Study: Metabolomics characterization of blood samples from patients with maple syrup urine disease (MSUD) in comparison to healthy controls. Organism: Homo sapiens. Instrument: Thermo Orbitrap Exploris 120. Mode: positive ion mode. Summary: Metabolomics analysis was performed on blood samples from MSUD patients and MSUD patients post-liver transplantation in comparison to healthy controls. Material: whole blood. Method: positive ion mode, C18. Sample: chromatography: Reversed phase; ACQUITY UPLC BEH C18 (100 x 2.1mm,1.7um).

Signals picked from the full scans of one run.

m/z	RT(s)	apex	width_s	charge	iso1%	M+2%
272.1715	31	1.3e6	3	-	-	-
304.1607	31	1.3e6	2	-	-	-
87.0445	31	1.1e6	21	-	-	-
245.1130	31	1.1e6	2	-	-	-
424.0022	31	1.0e6	2	-	-	-
392.0338	31	9.8e5	4	-	-	-
230.1132	31	9.6e5	2	-	-	-
362.0142	31	8.6e5	3	-	-	-
232.1291	31	8.1e5	3	-	-	-
244.1289	31	7.7e5	4	-	-	-
173.0920	31	3.8e6	3	-	-	-
241.1543	31	2.9e6	5	-	-	-
85.0288	31	2.9e6	6	-	-	-
230.1861	31	2.9e6	2	-	-	-
352.0541	31	2.8e6	6	-	-	-
390.0099	31	1.9e6	5	-	-	-
374.0362	31	1.7e6	5	-	-	-
282.1192	31	1.6e6	2	-	-	-
402.0202	31	1.6e6	2	-	-	-
322.0541	31	1.5e6	3	-	-	-
217.0679	31	1.4e6	5	-	-	-
248.1490	31	1.4e6	3	-	-	-
112.0508	31	1.1e6	2	-	-	-
226.1047	31	1.0e6	2	-	-	-
405.9836	31	1.0e6	5	-	-	-
408.0282	31	9.1e5	2	-	-	-
408.0072	31	8.9e5	4	-	-	-
158.1175	31	8.4e5	6	-	-	-
162.0501	32	2.6e6	3	-	-	-
194.1177	32	2.0e6	3	-	-	-
160.9200	32	1.2e6	10	-	-	-
313.0513	32	1.2e6	5	-	-	-
283.0320	32	9.1e5	9	-	-	-
175.9985	32	8.1e5	6	-	-	-
158.9219	32	1.4e7	10	-	-	-
140.0681	32	5.1e6	6	-	-	-
156.0421	32	3.9e6	6	-	-	-
181.0095	32	1.8e6	6	-	-	-
178.0238	32	1.7e6	4	-	-	-
176.8940	32	1.2e6	10	-	-	-
312.9566	32	1.2e6	4	-	-	-
349.9382	32	1.1e6	2	-	-	-
178.9925	32	9.6e5	5	-	-	-
352.8127	32	8.7e5	8	-	-	-
212.9572	32	8.3e5	2	-	-	-
196.9834	33	2.1e6	3	-	-	-
220.0367	33	2.0e6	6	-	-	-
185.9901	33	1.1e6	5	-	-	-
374.7945	33	8.6e5	8	-	-	-
336.8387	33	8.2e5	3	-	-	-
221.1857	33	8.1e5	2	-	-	-
76.0398	33	4.5e6	10	-	-	-
347.9954	33	3.1e6	4	-	-	-
367.1385	33	2.7e6	4	-	-	-
164.0082	33	2.2e6	10	-	-	-
226.0446	33	1.3e6	4	-	-	-
311.9827	33	1.2e6	5	-	-	-
194.0220	33	1.1e6	5	-	-	-
333.9645	33	8.1e5	7	-	-	-
98.9845	34	1.4e7	2	-	-	-
80.0500	34	9.3e6	7	-	-	-
135.0028	34	7.7e6	8	-	-	-
326.0134	34	7.4e6	4	-	-	-
278.8803	34	4.3e6	6	-	-	-
150.9766	34	3.3e6	8	-	-	-
262.9064	34	3.3e6	5	-	-	-
88.0397	34	2.4e6	5	-	-	-
398.8387	34	1.9e6	4	-	-	-
294.8542	34	1.9e6	7	-	-	-
461.9456	34	1.6e6	3	-	-	-
186.0773	34	1.4e6	8	-	-	-
445.9716	34	1.3e6	3	-	-	-
116.0344	34	1.3e6	4	-	-	-
166.9505	34	1.0e6	3	-	-	-
262.1030	34	9.0e5	4	-	-	-
87.0557	34	8.3e5	11	-	-	-
400.0496	34	8.1e5	2	-	-	-
254.0185	34	7.9e5	3	-	-	-
134.0447	34	1.1e7	5	-	-	-
304.0315	34	2.6e6	3	-	-	-
152.0317	34	1.9e6	6	-	-	-
213.1231	34	1.7e6	6	-	-	-
162.0758	34	1.6e6	3	-	-	-
178.0531	34	1.5e6	5	-	-	-
121.0689	34	1.1e6	5	-	-	-
104.0885	34	1.1e6	3	-	-	-
382.8647	34	1.0e6	3	-	-	-
173.0782	34	9.5e5	6	-	-	-
260.1602	34	8.0e5	5	-	-	-
165.0545	35	1.4e7	4	1	10	-
330.0723	35	1.1e7	4	1	10	-
82.0656	35	6.6e6	4	-	-	-
346.0468	35	6.2e6	3	1	11	-
74.0606	35	4.6e6	9	-	-	-
204.0629	35	4.1e6	5	1	24	-
149.0637	35	3.5e6	4	-	-	-
344.0581	35	3.1e6	4	-	-	-
175.1077	35	2.9e6	6	-	-	-
142.0263	35	2.5e6	2	-	-	-
368.0286	35	2.3e6	6	-	-	-
